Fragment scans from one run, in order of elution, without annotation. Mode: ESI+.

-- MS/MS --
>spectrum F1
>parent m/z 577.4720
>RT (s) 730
95.0830 ; intensité 35
107.0835 ; intensité 28
121.1021 ; intensité 28
135.1157 ; intensité 27
149.1319 ; intensité 35
165.1281 ; intensité 42
265.2526 ; intensité 47
277.2141 ; intensité 100
278.2215 ; intensité 24
295.2246 ; intensité 48

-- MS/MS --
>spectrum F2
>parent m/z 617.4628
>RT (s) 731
335.2183 ; intensité 44
339.2444 ; intensité 40
393.9696 ; intensité 35
413.9712 ; intensité 33
415.9736 ; intensité 26
455.9816 ; intensité 25
477.9915 ; intensité 40
540.0038 ; intensité 100
558.0110 ; intensité 39
561.2833 ; intensité 25

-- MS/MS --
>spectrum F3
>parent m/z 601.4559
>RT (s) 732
97.0962 ; intensité 5
120.0834 ; intensité 5
124.1164 ; intensité 6
191.9429 ; intensité 5
248.9998 ; intensité 5
314.3038 ; intensité 5
599.4562 ; intensité 8
599.4907 ; intensité 7
601.4622 ; intensité 100

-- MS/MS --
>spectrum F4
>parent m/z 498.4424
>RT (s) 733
196.2049 ; intensité 23
208.2054 ; intensité 100
209.2067 ; intensité 15
226.2157 ; intensité 13

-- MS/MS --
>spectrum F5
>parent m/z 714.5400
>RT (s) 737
245.2250 ; intensité 4
250.2519 ; intensité 10
262.2528 ; intensité 100
263.2549 ; intensité 19
272.2587 ; intensité 6
280.2618 ; intensité 11
516.4760 ; intensité 12
517.4816 ; intensité 5
518.4897 ; intensité 4
534.4866 ; intensité 7

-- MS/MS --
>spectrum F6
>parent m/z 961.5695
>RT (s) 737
91.0518 ; intensité 34
347.0953 ; intensité 36
681.3336 ; intensité 71
683.3658 ; intensité 100
684.3577 ; intensité 36
734.5353 ; intensité 37
736.5293 ; intensité 63
799.5370 ; intensité 36
959.5549 ; intensité 45

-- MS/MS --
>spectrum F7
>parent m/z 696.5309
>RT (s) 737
245.2275 ; intensité 7
250.2509 ; intensité 10
262.2530 ; intensité 100
263.2579 ; intensité 16
516.4769 ; intensité 9
522.5245 ; intensité 13
534.4974 ; intensité 6
552.5329 ; intensité 8
553.5442 ; intensité 9
622.0219 ; intensité 7

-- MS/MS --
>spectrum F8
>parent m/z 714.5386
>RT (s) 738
233.2253 ; intensité 4
250.2522 ; intensité 10
262.2525 ; intensité 100
263.2555 ; intensité 19
272.2587 ; intensité 5
280.2629 ; intensité 12
516.4773 ; intensité 13
517.4792 ; intensité 5
518.4911 ; intensité 4
534.4872 ; intensité 9

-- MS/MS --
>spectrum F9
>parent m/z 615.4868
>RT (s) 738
109.0971 ; intensité 28
135.1153 ; intensité 26
159.1156 ; intensité 18
182.0470 ; intensité 100
250.1133 ; intensité 22
335.2566 ; intensité 48
337.2691 ; intensité 35
523.4519 ; intensité 20
597.4854 ; intensité 41
613.4003 ; intensité 39

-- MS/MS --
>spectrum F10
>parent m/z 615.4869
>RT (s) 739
182.0486 ; intensité 100
196.0637 ; intensité 23
250.1118 ; intensité 28
261.2240 ; intensité 19
337.2714 ; intensité 15
544.3304 ; intensité 20
545.3334 ; intensité 20
556.3290 ; intensité 14
612.3926 ; intensité 24
613.3944 ; intensité 17

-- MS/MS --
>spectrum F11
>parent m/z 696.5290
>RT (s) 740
233.2198 ; intensité 3
250.2512 ; intensité 12
262.2521 ; intensité 100
263.2561 ; intensité 15
264.2700 ; intensité 3
272.2527 ; intensité 4
280.2633 ; intensité 8
516.4743 ; intensité 10
517.4766 ; intensité 4
552.5396 ; intensité 3

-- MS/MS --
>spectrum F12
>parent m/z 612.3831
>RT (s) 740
182.0484 ; intensité 100
183.0504 ; intensité 7
194.0483 ; intensité 11
196.0636 ; intensité 22
250.1117 ; intensité 28
251.1132 ; intensité 5
544.3316 ; intensité 25
545.3342 ; intensité 11
556.3301 ; intensité 24
557.3370 ; intensité 9

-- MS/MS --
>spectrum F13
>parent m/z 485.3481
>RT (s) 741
113.0580 ; intensité 17
228.2309 ; intensité 100
229.2409 ; intensité 37
255.2310 ; intensité 17
257.2667 ; intensité 17
259.1762 ; intensité 17
283.2647 ; intensité 92
309.1506 ; intensité 18
483.3452 ; intensité 23
483.3805 ; intensité 21

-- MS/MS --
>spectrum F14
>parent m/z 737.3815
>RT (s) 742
286.0258 ; intensité 19
318.0522 ; intensité 18
342.2776 ; intensité 100
343.2793 ; intensité 16
346.0862 ; intensité 14
482.3050 ; intensité 8
627.4568 ; intensité 17
705.3668 ; intensité 27
706.3735 ; intensité 18
707.3604 ; intensité 21

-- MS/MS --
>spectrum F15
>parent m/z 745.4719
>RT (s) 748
184.0720 ; intensité 52
262.2522 ; intensité 20
311.2491 ; intensité 20
324.3246 ; intensité 14
359.2167 ; intensité 18
491.2630 ; intensité 100
492.2623 ; intensité 23
495.2897 ; intensité 35
550.5102 ; intensité 16
659.3439 ; intensité 30

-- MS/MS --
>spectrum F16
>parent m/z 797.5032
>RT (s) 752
139.0737 ; intensité 12
146.0936 ; intensité 13
184.0719 ; intensité 100
357.2803 ; intensité 16
445.2680 ; intensité 15
538.5131 ; intensité 41
668.4646 ; intensité 14
794.5569 ; intensité 26
795.4992 ; intensité 30
795.5999 ; intensité 17

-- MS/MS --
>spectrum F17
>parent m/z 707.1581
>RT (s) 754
134.9791 ; intensité 10
223.0615 ; intensité 5
225.0537 ; intensité 5
301.0593 ; intensité 6
355.0712 ; intensité 6
356.0714 ; intensité 6
357.0697 ; intensité 12
595.4752 ; intensité 8
596.4734 ; intensité 7
707.1671 ; intensité 100

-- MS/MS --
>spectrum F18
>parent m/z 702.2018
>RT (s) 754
223.0625 ; intensité 52
225.0432 ; intensité 19
285.0109 ; intensité 40
299.0627 ; intensité 45
355.0697 ; intensité 100
356.0712 ; intensité 32
359.0293 ; intensité 47
360.0298 ; intensité 18
371.0999 ; intensité 15
429.0863 ; intensité 17

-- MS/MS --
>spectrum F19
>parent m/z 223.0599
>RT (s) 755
96.9378 ; intensité 47
156.9823 ; intensité 23
169.9499 ; intensité 22
191.0019 ; intensité 89
192.0000 ; intensité 42
192.9922 ; intensité 26
207.0319 ; intensité 50
208.0294 ; intensité 29
209.0115 ; intensité 100
210.0127 ; intensité 52

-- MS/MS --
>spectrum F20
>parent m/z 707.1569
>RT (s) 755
223.0645 ; intensité 70
299.0619 ; intensité 59
301.0592 ; intensité 69
355.0705 ; intensité 82
356.0696 ; intensité 65
357.0669 ; intensité 100
359.0281 ; intensité 45
360.0300 ; intensité 36
361.0245 ; intensité 55
595.4742 ; intensité 36

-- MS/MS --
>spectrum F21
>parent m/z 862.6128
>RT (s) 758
252.2672 ; intensité 12
264.2673 ; intensité 100
265.2708 ; intensité 20
282.2780 ; intensité 16
490.4971 ; intensité 4
502.4960 ; intensité 10
503.4985 ; intensité 5
520.5083 ; intensité 34
521.5106 ; intensité 15
844.6096 ; intensité 4

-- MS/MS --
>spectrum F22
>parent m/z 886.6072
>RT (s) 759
323.2702 ; intensité 6
341.2834 ; intensité 11
342.2870 ; intensité 5
357.2782 ; intensité 20
358.2786 ; intensité 5
494.3250 ; intensité 100
495.3289 ; intensité 37
496.3328 ; intensité 5
884.6046 ; intensité 26
886.6103 ; intensité 6

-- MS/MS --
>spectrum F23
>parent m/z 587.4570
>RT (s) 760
121.1003 ; intensité 27
133.1009 ; intensité 25
135.1154 ; intensité 33
147.1144 ; intensité 26
261.2206 ; intensité 38
309.2409 ; intensité 53
335.2562 ; intensité 39
558.0226 ; intensité 25
569.4590 ; intensité 32
587.4647 ; intensité 100

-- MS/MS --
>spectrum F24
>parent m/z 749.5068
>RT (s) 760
109.0997 ; intensité 14
147.1158 ; intensité 16
184.0710 ; intensité 24
235.2021 ; intensité 19
261.2216 ; intensité 18
309.2415 ; intensité 100
310.2459 ; intensité 22
335.2583 ; intensité 48
336.2613 ; intensité 19
569.4554 ; intensité 18

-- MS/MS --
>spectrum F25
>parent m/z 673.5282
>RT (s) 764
145.1011 ; intensité 12
199.1462 ; intensité 8
215.1783 ; intensité 8
227.1423 ; intensité 9
245.1528 ; intensité 20
309.2566 ; intensité 46
310.2587 ; intensité 11
337.2530 ; intensité 37
355.2622 ; intensité 100
356.2675 ; intensité 23

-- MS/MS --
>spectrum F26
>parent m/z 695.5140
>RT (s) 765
205.1192 ; intensité 2
262.2644 ; intensité 2
319.2267 ; intensité 3
321.2350 ; intensité 2
337.2444 ; intensité 2
395.2561 ; intensité 4
401.2641 ; intensité 3
552.5353 ; intensité 3
693.4970 ; intensité 2
695.5198 ; intensité 100

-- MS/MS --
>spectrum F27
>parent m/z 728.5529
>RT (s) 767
184.0705 ; intensité 36
259.2415 ; intensité 18
264.2686 ; intensité 18
272.2632 ; intensité 22
276.2695 ; intensité 100
368.3160 ; intensité 16
530.4951 ; intensité 22
532.5071 ; intensité 17
685.4355 ; intensité 60
686.4370 ; intensité 30

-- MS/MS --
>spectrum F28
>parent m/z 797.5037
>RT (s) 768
184.0713 ; intensité 6
261.2226 ; intensité 4
335.2581 ; intensité 11
336.2551 ; intensité 5
497.3094 ; intensité 5
519.2918 ; intensité 100
520.2953 ; intensité 28
521.3004 ; intensité 4
794.5566 ; intensité 4
795.5610 ; intensité 4

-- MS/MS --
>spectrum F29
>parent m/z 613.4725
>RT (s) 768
95.0841 ; intensité 43
121.1016 ; intensité 45
149.1318 ; intensité 44
175.1482 ; intensité 43
259.2042 ; intensité 45
261.2221 ; intensité 95
333.2428 ; intensité 48
335.2608 ; intensité 100
337.2728 ; intensité 50
595.4709 ; intensité 47

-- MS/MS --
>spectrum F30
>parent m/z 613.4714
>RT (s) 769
109.0995 ; intensité 55
133.1000 ; intensité 45
135.1151 ; intensité 57
147.1156 ; intensité 50
161.1320 ; intensité 49
173.1317 ; intensité 49
259.2043 ; intensité 53
261.2202 ; intensité 83
335.2572 ; intensité 100
595.4706 ; intensité 56

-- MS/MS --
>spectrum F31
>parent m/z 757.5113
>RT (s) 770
105.0682 ; intensité 7
121.1011 ; intensité 7
135.1157 ; intensité 12
149.1337 ; intensité 7
159.1171 ; intensité 6
161.1307 ; intensité 7
184.0721 ; intensité 100
243.2092 ; intensité 6
261.2190 ; intensité 12
335.2552 ; intensité 20

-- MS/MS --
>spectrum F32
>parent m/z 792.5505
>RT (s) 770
95.0826 ; intensité 6
121.0996 ; intensité 6
147.1149 ; intensité 7
184.0740 ; intensité 6
261.2205 ; intensité 28
335.2570 ; intensité 100
336.2628 ; intensité 20
519.2944 ; intensité 14
595.4756 ; intensité 6
613.4812 ; intensité 6

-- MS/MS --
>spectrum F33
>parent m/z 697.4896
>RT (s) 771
250.2529 ; intensité 7
262.2540 ; intensité 100
263.2515 ; intensité 19
280.2645 ; intensité 12
319.2206 ; intensité 7
401.2646 ; intensité 37
402.2666 ; intensité 11
417.2552 ; intensité 6
500.4846 ; intensité 5
518.4901 ; intensité 12

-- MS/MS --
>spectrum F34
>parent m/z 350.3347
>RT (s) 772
77.0387 ; intensité 27
86.0937 ; intensité 100
97.0961 ; intensité 29
112.0753 ; intensité 32
138.0953 ; intensité 38
147.1180 ; intensité 29

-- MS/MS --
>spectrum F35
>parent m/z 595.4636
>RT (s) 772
135.1161 ; intensité 7
282.2826 ; intensité 8
309.3251 ; intensité 22
310.3110 ; intensité 100
311.3052 ; intensité 17
312.3158 ; intensité 6
327.3344 ; intensité 15
328.3379 ; intensité 7
329.3372 ; intensité 6
340.3605 ; intensité 9

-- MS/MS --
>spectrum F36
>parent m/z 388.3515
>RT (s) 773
107.0714 ; intensité 23
112.9525 ; intensité 6
122.0955 ; intensité 97
123.0946 ; intensité 10
149.0961 ; intensité 5
192.1309 ; intensité 7
388.3563 ; intensité 100

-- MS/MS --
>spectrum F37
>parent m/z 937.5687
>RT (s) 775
415.1866 ; intensité 21
519.3073 ; intensité 17
659.3585 ; intensité 61
660.3701 ; intensité 25
681.3521 ; intensité 38
682.3594 ; intensité 23
775.5307 ; intensité 18
776.5670 ; intensité 20
797.5150 ; intensité 100
798.5323 ; intensité 43

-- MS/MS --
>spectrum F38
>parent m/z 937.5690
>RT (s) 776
313.2812 ; intensité 13
347.0964 ; intensité 14
519.2885 ; intensité 9
659.3579 ; intensité 100
660.3646 ; intensité 28
681.3473 ; intensité 52
682.3574 ; intensité 21
775.5437 ; intensité 21
776.5325 ; intensité 10
797.5073 ; intensité 21

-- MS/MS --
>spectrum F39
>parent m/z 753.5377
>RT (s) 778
95.0849 ; intensité 7
109.0998 ; intensité 9
147.1176 ; intensité 10
243.2085 ; intensité 9
261.2189 ; intensité 32
262.2228 ; intensité 9
313.2736 ; intensité 100
314.2773 ; intensité 21
335.2566 ; intensité 61
336.2627 ; intensité 11

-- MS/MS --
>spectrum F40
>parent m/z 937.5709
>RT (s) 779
261.2211 ; intensité 9
313.2742 ; intensité 8
347.0918 ; intensité 14
519.2939 ; intensité 8
659.3617 ; intensité 57
660.3582 ; intensité 15
681.3471 ; intensité 100
682.3530 ; intensité 32
775.5351 ; intensité 18
776.5329 ; intensité 12

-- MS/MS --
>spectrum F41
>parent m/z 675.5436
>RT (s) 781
149.1262 ; intensité 6
161.1355 ; intensité 6
215.1801 ; intensité 9
221.1514 ; intensité 11
247.1728 ; intensité 11
261.1870 ; intensité 6
321.2534 ; intensité 9
339.2645 ; intensité 7
357.2776 ; intensité 100
358.2814 ; intensité 39

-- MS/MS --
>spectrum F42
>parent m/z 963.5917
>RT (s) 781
251.2126 ; intensité 2
261.2179 ; intensité 3
313.2680 ; intensité 4
314.2797 ; intensité 2
335.2523 ; intensité 4
337.2700 ; intensité 3
507.3366 ; intensité 2
683.3613 ; intensité 11
684.3670 ; intensité 8
963.5997 ; intensité 100

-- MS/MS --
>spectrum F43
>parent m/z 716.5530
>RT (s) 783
184.0725 ; intensité 7
252.2712 ; intensité 12
264.2681 ; intensité 100
265.2721 ; intensité 22
282.2802 ; intensité 11
293.2169 ; intensité 7
307.1895 ; intensité 10
435.2787 ; intensité 7
518.5018 ; intensité 12
536.5109 ; intensité 10

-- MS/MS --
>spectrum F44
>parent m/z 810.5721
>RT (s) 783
95.0844 ; intensité 8
137.0596 ; intensité 10
184.0726 ; intensité 100
215.1766 ; intensité 8
217.1608 ; intensité 9
229.1591 ; intensité 9
236.0955 ; intensité 10
339.2652 ; intensité 27
492.3099 ; intensité 95
493.3090 ; intensité 15

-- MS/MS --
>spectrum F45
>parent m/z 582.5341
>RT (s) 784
81.0715 ; intensité 5
165.0493 ; intensité 7
252.2682 ; intensité 17
253.0977 ; intensité 5
253.2741 ; intensité 6
264.2676 ; intensité 100
265.2727 ; intensité 11
282.2769 ; intensité 12
558.0189 ; intensité 11
564.5347 ; intensité 5

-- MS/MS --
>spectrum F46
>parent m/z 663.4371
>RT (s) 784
383.1470 ; intensité 15
439.1999 ; intensité 35
440.2099 ; intensité 10
495.2656 ; intensité 100
496.2726 ; intensité 36
497.2628 ; intensité 7
551.3257 ; intensité 51
552.3404 ; intensité 17
607.3924 ; intensité 15
608.3915 ; intensité 8

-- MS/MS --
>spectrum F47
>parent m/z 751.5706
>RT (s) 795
163.1488 ; intensité 7
175.1494 ; intensité 7
182.0570 ; intensité 8
247.1691 ; intensité 8
264.1321 ; intensité 12
339.2690 ; intensité 15
345.1706 ; intensité 25
357.2794 ; intensité 100
358.2790 ; intensité 17
647.4254 ; intensité 7

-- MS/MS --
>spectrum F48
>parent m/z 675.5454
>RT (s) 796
135.1154 ; intensité 8
149.1315 ; intensité 7
163.1452 ; intensité 7
247.1682 ; intensité 7
265.2515 ; intensité 7
283.2635 ; intensité 8
311.2716 ; intensité 8
339.2675 ; intensité 14
357.2777 ; intensité 100
358.2816 ; intensité 25

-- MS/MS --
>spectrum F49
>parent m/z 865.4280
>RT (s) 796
323.2603 ; intensité 7
697.5372 ; intensité 100
698.5380 ; intensité 47
699.5433 ; intensité 14

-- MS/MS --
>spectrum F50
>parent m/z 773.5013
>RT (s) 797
184.0685 ; intensité 28
277.1737 ; intensité 16
415.1854 ; intensité 16
493.2722 ; intensité 16
495.2938 ; intensité 100
496.2951 ; intensité 17
519.2908 ; intensité 69
521.3001 ; intensité 15
771.4806 ; intensité 16
771.5172 ; intensité 16

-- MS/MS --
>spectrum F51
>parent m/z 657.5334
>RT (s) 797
203.1776 ; intensité 12
221.1456 ; intensité 8
229.1492 ; intensité 8
243.1782 ; intensité 9
247.1728 ; intensité 19
323.2585 ; intensité 17
357.2729 ; intensité 66
358.2753 ; intensité 17
359.2528 ; intensité 100
360.2545 ; intensité 16

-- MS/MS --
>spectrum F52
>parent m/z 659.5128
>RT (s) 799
109.0995 ; intensité 7
323.2542 ; intensité 18
357.2798 ; intensité 30
358.2770 ; intensité 12
359.2554 ; intensité 100
360.2577 ; intensité 21
439.2103 ; intensité 12
495.2604 ; intensité 22
551.3292 ; intensité 14
659.5198 ; intensité 71

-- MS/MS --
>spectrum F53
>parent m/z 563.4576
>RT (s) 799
121.0981 ; intensité 21
135.1156 ; intensité 41
149.1341 ; intensité 21
173.1311 ; intensité 20
205.1920 ; intensité 17
215.1786 ; intensité 92
233.1889 ; intensité 51
307.2241 ; intensité 74
313.2733 ; intensité 100
314.2766 ; intensité 30

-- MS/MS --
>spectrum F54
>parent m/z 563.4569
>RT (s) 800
123.1159 ; intensité 21
135.1152 ; intensité 33
149.1316 ; intensité 22
173.1319 ; intensité 22
215.1782 ; intensité 48
233.1912 ; intensité 53
307.2271 ; intensité 48
308.2285 ; intensité 27
313.2743 ; intensité 100
314.2799 ; intensité 22

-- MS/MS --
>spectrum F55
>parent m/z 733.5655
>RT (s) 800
135.1162 ; intensité 14
149.1305 ; intensité 14
195.1380 ; intensité 12
217.1955 ; intensité 10
221.1516 ; intensité 13
275.2007 ; intensité 10
357.2777 ; intensité 100
358.2826 ; intensité 20
359.2945 ; intensité 37
360.2976 ; intensité 12

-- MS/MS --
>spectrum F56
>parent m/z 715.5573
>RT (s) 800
149.1318 ; intensité 13
163.1462 ; intensité 20
195.1391 ; intensité 15
263.2014 ; intensité 10
341.2830 ; intensité 19
357.2788 ; intensité 100
358.2848 ; intensité 19
359.2944 ; intensité 59
360.2953 ; intensité 26
416.3159 ; intensité 23

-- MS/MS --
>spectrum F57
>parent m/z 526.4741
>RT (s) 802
97.1005 ; intensité 3
152.0401 ; intensité 3
177.1058 ; intensité 3
191.1799 ; intensité 2
224.2374 ; intensité 28
225.2392 ; intensité 5
236.2368 ; intensité 100
237.2410 ; intensité 20
254.2494 ; intensité 11
478.4430 ; intensité 3

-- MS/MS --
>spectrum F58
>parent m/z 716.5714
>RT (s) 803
135.1148 ; intensité 9
149.1317 ; intensité 10
252.1590 ; intensité 9
323.2726 ; intensité 51
324.2771 ; intensité 11
341.2834 ; intensité 61
342.2888 ; intensité 13
357.2772 ; intensité 14
416.3150 ; intensité 100
417.3196 ; intensité 30

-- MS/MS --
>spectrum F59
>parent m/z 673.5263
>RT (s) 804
121.0981 ; intensité 17
141.1210 ; intensité 16
147.1153 ; intensité 14
149.1312 ; intensité 15
299.2587 ; intensité 65
311.2782 ; intensité 16
339.2740 ; intensité 18
357.2784 ; intensité 100
358.2851 ; intensité 17
377.2694 ; intensité 14

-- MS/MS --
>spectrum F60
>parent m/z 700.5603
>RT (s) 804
109.0998 ; intensité 7
239.2344 ; intensité 8
252.2706 ; intensité 10
264.2671 ; intensité 100
265.2690 ; intensité 13
282.2839 ; intensité 8
401.2665 ; intensité 14
520.5152 ; intensité 8
573.4922 ; intensité 10
575.5018 ; intensité 20

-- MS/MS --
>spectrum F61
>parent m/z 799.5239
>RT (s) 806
118.0955 ; intensité 2
184.0728 ; intensité 7
263.2381 ; intensité 3
337.2672 ; intensité 4
519.2924 ; intensité 14
520.3009 ; intensité 6
521.3127 ; intensité 16
522.3120 ; intensité 5
631.4896 ; intensité 4
799.5356 ; intensité 100

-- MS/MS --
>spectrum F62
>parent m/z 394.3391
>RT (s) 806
83.0428 ; intensité 4
109.0972 ; intensité 5
134.0960 ; intensité 25
322.2527 ; intensité 8
323.2443 ; intensité 6
394.3445 ; intensité 100

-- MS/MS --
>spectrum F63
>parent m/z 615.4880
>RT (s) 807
109.0985 ; intensité 37
121.1004 ; intensité 37
133.1000 ; intensité 46
135.1155 ; intensité 43
147.1151 ; intensité 53
261.2206 ; intensité 90
335.2601 ; intensité 71
337.2746 ; intensité 100
597.4896 ; intensité 54
598.4943 ; intensité 40

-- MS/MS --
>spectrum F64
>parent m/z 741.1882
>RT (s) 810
167.0554 ; intensité 36
225.0402 ; intensité 22
239.0959 ; intensité 26
281.0545 ; intensité 27
299.0621 ; intensité 100
300.0627 ; intensité 23
355.0673 ; intensité 23
359.0274 ; intensité 44
360.0267 ; intensité 16
415.0369 ; intensité 23

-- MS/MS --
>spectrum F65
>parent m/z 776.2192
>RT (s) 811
223.0633 ; intensité 33
225.0450 ; intensité 18
285.0093 ; intensité 29
299.0615 ; intensité 61
355.0691 ; intensité 100
356.0699 ; intensité 39
359.0274 ; intensité 39
360.0277 ; intensité 17
371.1004 ; intensité 26
429.0870 ; intensité 19

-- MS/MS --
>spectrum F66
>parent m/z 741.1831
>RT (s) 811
149.0429 ; intensité 21
167.0524 ; intensité 32
225.0419 ; intensité 26
239.0948 ; intensité 35
281.0511 ; intensité 26
299.0606 ; intensité 100
300.0616 ; intensité 28
344.9752 ; intensité 20
359.0290 ; intensité 45
415.0373 ; intensité 27

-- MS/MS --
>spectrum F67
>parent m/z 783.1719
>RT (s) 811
184.0727 ; intensité 20
223.0648 ; intensité 2
355.0684 ; intensité 3
356.0642 ; intensité 3
357.0684 ; intensité 6
358.0640 ; intensité 2
359.0638 ; intensité 4
361.0225 ; intensité 2
373.1003 ; intensité 2
781.1881 ; intensité 100

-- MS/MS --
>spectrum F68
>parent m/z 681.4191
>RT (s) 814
439.1996 ; intensité 24
481.2128 ; intensité 50
495.2671 ; intensité 33
513.2405 ; intensité 100
514.2406 ; intensité 28
537.2783 ; intensité 52
569.3010 ; intensité 83
570.3006 ; intensité 48
593.3422 ; intensité 30
625.3645 ; intensité 54

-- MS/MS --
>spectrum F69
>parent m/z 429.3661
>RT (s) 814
137.0959 ; intensité 10
149.0953 ; intensité 15
163.1111 ; intensité 14
165.0902 ; intensité 100
175.1145 ; intensité 11
176.0826 ; intensité 8
177.0930 ; intensité 17
191.1049 ; intensité 27
205.1229 ; intensité 22
429.3688 ; intensité 11

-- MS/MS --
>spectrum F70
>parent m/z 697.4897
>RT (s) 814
319.2218 ; intensité 26
320.2268 ; intensité 7
401.2646 ; intensité 100
402.2728 ; intensité 20
417.2607 ; intensité 17
513.2365 ; intensité 12
569.3142 ; intensité 10
570.3035 ; intensité 7
625.3613 ; intensité 11
695.4878 ; intensité 8

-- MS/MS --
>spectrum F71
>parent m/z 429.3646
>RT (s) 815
149.0946 ; intensité 16
163.1118 ; intensité 17
165.0899 ; intensité 100
175.1109 ; intensité 10
177.0900 ; intensité 22
177.1252 ; intensité 6
191.1050 ; intensité 23
205.1222 ; intensité 24
219.1343 ; intensité 8
233.1537 ; intensité 6

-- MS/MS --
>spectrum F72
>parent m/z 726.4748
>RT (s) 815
513.2421 ; intensité 24
551.3273 ; intensité 25
569.3018 ; intensité 45
570.3129 ; intensité 17
625.3591 ; intensité 40
647.4191 ; intensité 31
681.4270 ; intensité 25
685.4330 ; intensité 100
686.4395 ; intensité 35
687.4462 ; intensité 14

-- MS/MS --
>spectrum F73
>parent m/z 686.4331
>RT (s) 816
95.0842 ; intensité 9
121.0961 ; intensité 8
311.2617 ; intensité 12
313.2782 ; intensité 9
573.4994 ; intensité 27
574.4893 ; intensité 10
575.5015 ; intensité 21
576.5098 ; intensité 15
683.5514 ; intensité 10
686.4416 ; intensité 100

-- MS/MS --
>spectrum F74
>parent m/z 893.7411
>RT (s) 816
163.1116 ; intensité 14
165.0906 ; intensité 28
166.0958 ; intensité 4
201.1263 ; intensité 4
205.1215 ; intensité 6
219.1395 ; intensité 6
303.2276 ; intensité 4
429.3711 ; intensité 100
430.3741 ; intensité 36
431.3623 ; intensité 5

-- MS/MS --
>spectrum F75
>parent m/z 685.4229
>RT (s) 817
113.0621 ; intensité 6
169.0247 ; intensité 6
313.2703 ; intensité 7
482.2178 ; intensité 6
570.2987 ; intensité 6
573.4882 ; intensité 10
575.5005 ; intensité 11
576.5069 ; intensité 5
683.5352 ; intensité 8
685.4311 ; intensité 100

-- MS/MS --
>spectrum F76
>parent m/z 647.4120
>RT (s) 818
367.1129 ; intensité 29
379.2969 ; intensité 17
380.3017 ; intensité 12
423.1709 ; intensité 49
479.2325 ; intensité 95
480.2349 ; intensité 17
535.2988 ; intensité 100
536.2974 ; intensité 28
591.3580 ; intensité 64
592.3698 ; intensité 20

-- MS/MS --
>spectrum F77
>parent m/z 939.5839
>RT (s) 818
197.0776 ; intensité 34
274.2701 ; intensité 50
313.2835 ; intensité 64
659.3597 ; intensité 100
683.3749 ; intensité 86
777.5556 ; intensité 39

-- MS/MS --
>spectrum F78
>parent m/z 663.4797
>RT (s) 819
439.2035 ; intensité 34
440.2056 ; intensité 15
495.2658 ; intensité 100
496.2661 ; intensité 37
535.2973 ; intensité 15
551.3256 ; intensité 57
552.3338 ; intensité 21
591.3631 ; intensité 14
607.3937 ; intensité 23
648.4201 ; intensité 13

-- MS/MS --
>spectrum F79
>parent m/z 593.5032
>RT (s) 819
123.1169 ; intensité 17
239.2408 ; intensité 13
245.2267 ; intensité 15
263.2354 ; intensité 21
310.3036 ; intensité 13
313.2737 ; intensité 100
314.2766 ; intensité 17
337.2729 ; intensité 79
338.2749 ; intensité 16
575.5046 ; intensité 18

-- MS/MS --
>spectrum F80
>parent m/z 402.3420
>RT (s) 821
108.0553 ; intensité 11
136.0517 ; intensité 14
137.0585 ; intensité 100
138.0645 ; intensité 38
150.0667 ; intensité 19
163.0741 ; intensité 10
177.0571 ; intensité 8
177.0906 ; intensité 87
178.0944 ; intensité 13
192.1115 ; intensité 8

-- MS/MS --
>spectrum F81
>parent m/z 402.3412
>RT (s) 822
136.0509 ; intensité 33
137.0588 ; intensité 100
138.0655 ; intensité 27
139.0717 ; intensité 8
150.0676 ; intensité 8
163.0729 ; intensité 10
177.0902 ; intensité 73
178.0936 ; intensité 13
191.1059 ; intensité 9
192.1159 ; intensité 6

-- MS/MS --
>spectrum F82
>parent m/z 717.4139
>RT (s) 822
402.2877 ; intensité 14
497.2806 ; intensité 13
498.2735 ; intensité 9
669.4045 ; intensité 100
670.4031 ; intensité 48
671.4075 ; intensité 16
687.4130 ; intensité 17
702.4023 ; intensité 87
703.4055 ; intensité 35
704.4053 ; intensité 15

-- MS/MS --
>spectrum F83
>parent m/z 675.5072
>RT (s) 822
123.0462 ; intensité 6
276.2377 ; intensité 6
321.2442 ; intensité 14
323.2561 ; intensité 6
375.2525 ; intensité 100
376.2595 ; intensité 17
673.4371 ; intensité 6
673.4977 ; intensité 14
673.5262 ; intensité 11
675.5157 ; intensité 67

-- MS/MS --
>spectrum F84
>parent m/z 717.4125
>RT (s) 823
402.2910 ; intensité 23
497.2760 ; intensité 27
669.4034 ; intensité 100
670.4047 ; intensité 54
671.4163 ; intensité 19
687.4120 ; intensité 14
702.3970 ; intensité 97
703.4011 ; intensité 49
704.4047 ; intensité 12
717.4212 ; intensité 12

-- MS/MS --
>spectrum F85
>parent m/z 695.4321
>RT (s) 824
423.1697 ; intensité 21
479.2326 ; intensité 49
495.2631 ; intensité 11
509.2424 ; intensité 15
535.2965 ; intensité 100
536.3021 ; intensité 33
591.3586 ; intensité 81
592.3613 ; intensité 36
647.4193 ; intensité 53
648.4265 ; intensité 32

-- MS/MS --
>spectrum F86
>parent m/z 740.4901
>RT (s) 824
509.2444 ; intensité 16
535.2964 ; intensité 60
565.3078 ; intensité 13
583.3238 ; intensité 16
591.3577 ; intensité 72
592.3634 ; intensité 32
593.3638 ; intensité 15
647.4254 ; intensité 100
648.4213 ; intensité 63
695.4398 ; intensité 16

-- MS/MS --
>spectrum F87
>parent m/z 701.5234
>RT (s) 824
313.2758 ; intensité 7
323.2507 ; intensité 8
401.2659 ; intensité 100
402.2655 ; intensité 18
417.2604 ; intensité 8
575.5015 ; intensité 13
576.5000 ; intensité 9
641.5101 ; intensité 21
699.5128 ; intensité 12
701.5332 ; intensité 70

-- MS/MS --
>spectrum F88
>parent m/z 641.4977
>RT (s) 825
106.0470 ; intensité 15
145.0595 ; intensité 48
163.0707 ; intensité 13
237.2208 ; intensité 100
238.2239 ; intensité 14
266.2461 ; intensité 39
294.2423 ; intensité 29
312.2506 ; intensité 15
381.2731 ; intensité 20
399.2849 ; intensité 18

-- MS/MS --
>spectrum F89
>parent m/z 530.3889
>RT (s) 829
149.0938 ; intensité 11
164.0836 ; intensité 22
165.0911 ; intensité 100
166.0914 ; intensité 21
238.2595 ; intensité 12
256.2609 ; intensité 14
265.1041 ; intensité 37
266.1061 ; intensité 6
430.3802 ; intensité 65
431.3824 ; intensité 15

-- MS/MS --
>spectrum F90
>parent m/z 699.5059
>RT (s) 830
301.2539 ; intensité 3
321.2391 ; intensité 25
323.2561 ; intensité 5
401.2665 ; intensité 100
402.2705 ; intensité 24
415.2485 ; intensité 4
575.5017 ; intensité 7
576.5056 ; intensité 3
592.3568 ; intensité 4
641.5089 ; intensité 5

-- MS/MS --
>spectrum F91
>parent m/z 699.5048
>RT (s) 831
321.2404 ; intensité 45
322.2412 ; intensité 8
323.2570 ; intensité 3
401.2663 ; intensité 100
402.2697 ; intensité 19
403.2746 ; intensité 3
575.4963 ; intensité 7
597.4915 ; intensité 4
598.4831 ; intensité 3
697.5055 ; intensité 4

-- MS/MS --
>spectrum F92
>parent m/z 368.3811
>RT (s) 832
109.0632 ; intensité 26
130.1566 ; intensité 100
145.1005 ; intensité 30
181.0889 ; intensité 26
225.1302 ; intensité 24
256.2604 ; intensité 43
279.1482 ; intensité 28
312.3306 ; intensité 84
313.3164 ; intensité 26
366.3609 ; intensité 25

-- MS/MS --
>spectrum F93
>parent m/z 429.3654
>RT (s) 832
145.1018 ; intensité 13
151.0730 ; intensité 11
163.1124 ; intensité 15
165.0892 ; intensité 100
175.1102 ; intensité 20
177.0906 ; intensité 24
191.1083 ; intensité 11
205.1242 ; intensité 18
215.1475 ; intensité 13
219.1388 ; intensité 18

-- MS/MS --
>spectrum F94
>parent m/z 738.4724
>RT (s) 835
439.2009 ; intensité 18
495.2621 ; intensité 26
511.2627 ; intensité 82
512.2679 ; intensité 31
567.3204 ; intensité 100
568.3269 ; intensité 31
623.3925 ; intensité 73
624.3871 ; intensité 32
679.4462 ; intensité 51
680.4420 ; intensité 28

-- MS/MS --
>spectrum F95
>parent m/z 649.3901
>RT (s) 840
307.1071 ; intensité 27
331.1073 ; intensité 29
363.1711 ; intensité 43
387.1703 ; intensité 100
481.2129 ; intensité 29
495.2629 ; intensité 18
537.2783 ; intensité 88
538.2759 ; intensité 43
593.3417 ; intensité 47
649.3970 ; intensité 24

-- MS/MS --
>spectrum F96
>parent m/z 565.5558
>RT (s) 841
281.2946 ; intensité 14
282.2785 ; intensité 94
283.2809 ; intensité 23
299.3029 ; intensité 15
300.3058 ; intensité 5
309.3250 ; intensité 15
310.3095 ; intensité 100
311.3114 ; intensité 22
327.3354 ; intensité 11
328.3413 ; intensité 4

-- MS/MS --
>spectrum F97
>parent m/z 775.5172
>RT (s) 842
184.0707 ; intensité 12
261.2213 ; intensité 12
313.2731 ; intensité 25
335.2576 ; intensité 13
337.2694 ; intensité 11
401.2632 ; intensité 40
497.3034 ; intensité 98
498.3152 ; intensité 41
519.2946 ; intensité 100
520.2951 ; intensité 22

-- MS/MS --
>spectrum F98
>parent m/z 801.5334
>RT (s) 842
145.0452 ; intensité 11
337.2783 ; intensité 13
417.2457 ; intensité 10
521.3077 ; intensité 100
522.3139 ; intensité 18
798.5924 ; intensité 12

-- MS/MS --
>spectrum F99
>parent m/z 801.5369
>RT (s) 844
85.0290 ; intensité 2
91.0386 ; intensité 2
127.0423 ; intensité 3
185.0431 ; intensité 2
263.2235 ; intensité 2
299.1444 ; intensité 2
337.2675 ; intensité 4
521.3030 ; intensité 29
522.3179 ; intensité 9
801.5471 ; intensité 100

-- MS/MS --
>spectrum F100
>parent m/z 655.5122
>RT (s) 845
106.0480 ; intensité 35
145.0601 ; intensité 75
163.0706 ; intensité 27
233.2219 ; intensité 29
251.2361 ; intensité 48
280.2627 ; intensité 100
308.2577 ; intensité 73
326.2668 ; intensité 27
395.2911 ; intensité 33
413.3011 ; intensité 27

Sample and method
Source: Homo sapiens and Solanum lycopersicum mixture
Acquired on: maXis
Study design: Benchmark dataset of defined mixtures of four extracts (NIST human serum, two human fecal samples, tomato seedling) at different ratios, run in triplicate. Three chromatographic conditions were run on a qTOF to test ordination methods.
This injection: serum percent: 0; extract: 70/30 methanol/water, SPE Oasis HLB; material: mixture of human serum (NIST SRM 1950), human fecal extracts and tomato seedling extract
Dataset: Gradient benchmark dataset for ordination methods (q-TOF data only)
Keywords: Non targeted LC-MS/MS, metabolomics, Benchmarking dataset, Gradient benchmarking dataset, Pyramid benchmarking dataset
